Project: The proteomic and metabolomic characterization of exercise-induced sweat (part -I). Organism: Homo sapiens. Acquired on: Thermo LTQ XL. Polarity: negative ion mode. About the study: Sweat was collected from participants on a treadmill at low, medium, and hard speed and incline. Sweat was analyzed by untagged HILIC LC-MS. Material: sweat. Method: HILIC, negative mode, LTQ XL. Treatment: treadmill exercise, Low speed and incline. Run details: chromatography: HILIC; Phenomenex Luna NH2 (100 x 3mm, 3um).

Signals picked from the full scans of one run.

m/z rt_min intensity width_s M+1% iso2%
186.811 0.11 2.6e4 2 - -
129.056 0.12 3.2e4 6 - -
121.030 0.13 2.9e4 2 - -
186.798 0.16 3.0e4 2 - -
247.040 0.16 2.4e4 2 - -
129.056 0.16 2.8e4 1 - -
129.056 0.20 2.8e4 2 - -
186.803 0.27 2.8e4 2 - -
137.010 0.27 2.4e4 3 - -
193.054 0.30 2.5e4 1 - -
128.960 0.30 4.0e4 10 - -
129.056 0.39 2.9e4 7 - -
128.960 0.44 3.6e4 7 - -
129.057 0.45 2.9e4 3 - -
193.054 0.47 3.2e4 3 - -
186.805 0.48 2.8e4 3 - -
137.010 0.51 2.4e4 2 - -
193.055 0.52 3.1e4 5 - -
129.056 0.54 4.0e4 11 - -
121.030 0.54 2.9e4 2 - -
309.175 0.55 4.1e4 1 - -
293.180 0.56 1.2e5 2 - -
265.149 0.56 1.9e6 2 13 3
279.164 0.56 8.5e4 2 - -
187.042 0.57 2.3e6 3 7 -
186.046 0.57 6.0e5 3 - -
186.807 0.58 2.9e4 2 - -
325.185 0.60 1.0e5 1 - -
293.175 0.61 5.1e4 2 - -
311.169 0.61 1.5e5 2 - -
297.154 0.61 1.3e5 2 - -
391.235 0.62 1.4e5 1 - -
184.073 0.62 1.2e5 2 - -
206.013 0.62 4.5e4 1 - -
121.030 0.62 3.3e4 2 - -
363.203 0.63 5.4e4 1 - -
128.960 0.63 2.9e4 5 - -
335.172 0.64 6.4e4 2 - -
201.114 0.65 5.2e4 1 - -
193.054 0.65 2.4e4 1 - -
